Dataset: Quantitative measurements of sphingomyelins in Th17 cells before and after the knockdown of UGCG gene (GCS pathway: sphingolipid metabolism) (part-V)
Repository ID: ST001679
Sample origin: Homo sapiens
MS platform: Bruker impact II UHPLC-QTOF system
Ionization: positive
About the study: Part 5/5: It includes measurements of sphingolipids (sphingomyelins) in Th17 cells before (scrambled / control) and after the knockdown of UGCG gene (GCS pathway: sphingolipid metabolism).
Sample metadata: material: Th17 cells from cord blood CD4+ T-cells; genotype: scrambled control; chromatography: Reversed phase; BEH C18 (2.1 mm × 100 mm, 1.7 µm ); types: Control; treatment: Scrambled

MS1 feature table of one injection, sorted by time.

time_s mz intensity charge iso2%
359 244.876 1.2e3 - -
359 398.432 1.2e3 - -
359 308.049 9.9e2 - -
359 654.599 9.7e2 - -
359 270.312 8.9e2 - -
359 784.067 8.7e2 - -
359 657.400 2.3e3 1 61
359 554.453 1.2e3 - -
359 864.632 9.8e2 - -
359 655.469 8.6e2 - -
359 623.444 7.9e2 - -
360 698.506 2.1e3 1 -
360 842.409 1.1e3 - -
360 816.581 1.0e3 1 -
360 804.454 8.6e2 - -
360 856.522 8.0e2 - -
360 764.515 3.3e3 1 -
360 834.215 2.8e3 1 60
360 411.196 1.2e3 - -
360 833.562 1.2e3 - -
360 640.461 1.1e3 3 -
360 816.395 1.0e3 - -
360 655.499 1.0e3 - -
360 615.453 9.1e2 - -
360 339.284 7.6e2 - -
360 571.425 7.6e2 - -
361 728.497 1.3e3 1 -
361 734.495 1.1e3 - -
361 457.268 1.1e3 - -
361 817.188 1.0e3 - -
361 872.549 9.4e2 - -
361 410.395 8.6e2 - -
361 344.224 8.1e2 - -
362 834.595 6.0e3 1 -
362 806.544 2.8e3 - -
362 790.567 2.2e3 1 -
362 594.239 2.1e3 1 42
362 818.187 9.3e2 1 -
362 793.491 9.2e2 - -
362 951.671 8.9e2 2 -
